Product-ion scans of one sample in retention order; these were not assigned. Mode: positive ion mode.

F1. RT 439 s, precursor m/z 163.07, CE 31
89.12   28
107.15   100
117.05   11
119.06   7
132.05   5
135.06   6
136.07   5
143.99   11
145.06   20
145.93   55

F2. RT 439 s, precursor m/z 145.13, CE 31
85.13   34
86.22   3
98.15   4
99.10   27
101.99   15
103.11   4
117.09   2
126.23   7
127.08   100

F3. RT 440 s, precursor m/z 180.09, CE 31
105.16   6
132.36   9
133.13   62
134.15   77
135.11   22
150.94   54
152.11   18
161.16   31
162.01   70
163.07   100

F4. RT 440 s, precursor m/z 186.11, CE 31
110.09   32
120.08   12
123.15   14
139.10   10
142.90   18
157.01   11
167.10   53
168.25   29
169.07   74
170.02   100

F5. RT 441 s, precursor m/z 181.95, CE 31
122.99   3
133.12   45
134.13   100
135.12   39
136.13   5
153.16   3
154.07   4
162.02   3
163.33   21
163.95   74

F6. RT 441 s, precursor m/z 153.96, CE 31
93.16   6
95.18   7
107.14   9
109.19   9
111.16   3
121.12   10
125.05   9
135.06   35
135.97   100
137.03   3

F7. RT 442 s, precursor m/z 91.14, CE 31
73.16   100

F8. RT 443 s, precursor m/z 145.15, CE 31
85.10   38
86.13   2
98.18   4
99.16   27
101.98   11
103.21   4
117.09   2
127.01   100

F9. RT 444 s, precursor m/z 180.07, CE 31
132.16   8
133.10   75
134.10   82
135.13   16
146.98   6
151.03   52
152.06   20
161.07   19
162.00   64
163.05   100

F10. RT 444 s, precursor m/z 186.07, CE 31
104.14   12
110.17   31
120.08   13
123.21   12
139.11   16
142.89   19
167.11   57
168.23   26
169.06   52
170.00   100

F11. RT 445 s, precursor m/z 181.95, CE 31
133.16   50
134.16   100
135.10   41
136.15   5
149.08   3
154.08   5
161.94   4
163.27   16
163.96   39
164.96   2

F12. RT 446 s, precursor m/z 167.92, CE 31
107.14   7
121.11   36
122.15   10
123.15   15
125.06   9
139.07   27
140.16   23
149.04   46
149.99   100
151.12   14

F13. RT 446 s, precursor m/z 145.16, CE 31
85.12   46
86.17   3
98.16   4
99.08   25
101.97   8
103.17   5
117.14   2
126.24   7
127.05   100
128.16   2

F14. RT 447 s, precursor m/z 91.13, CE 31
60.26   2
62.26   3
63.31   2
72.42   15
73.17   100
74.17   4

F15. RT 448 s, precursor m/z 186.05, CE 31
110.09   33
120.03   11
123.14   14
139.09   13
142.92   19
157.17   11
167.06   54
168.23   23
169.03   57
170.00   100

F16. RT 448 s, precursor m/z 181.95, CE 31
133.11   44
134.12   100
135.11   45
136.09   6
149.09   4
153.06   3
154.14   3
162.04   3
163.30   16
164.00   27

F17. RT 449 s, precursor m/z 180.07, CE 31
132.09   8
133.11   77
134.12   74
135.09   17
146.94   9
150.90   44
152.06   18
161.00   16
161.99   60
163.12   100

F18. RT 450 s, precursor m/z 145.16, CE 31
85.16   58
86.22   4
98.09   4
99.10   25
101.98   10
103.10   6
117.08   3
126.25   8
127.09   100
128.19   3

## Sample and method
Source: Rattus norvegicus
MS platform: Thermo Q Exactive Orbitrap
Method: positive mode, reversed phase C18-PFP
Material: brain tissue
Sample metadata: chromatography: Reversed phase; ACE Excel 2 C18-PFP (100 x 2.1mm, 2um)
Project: Cocaine administration and withdrawal
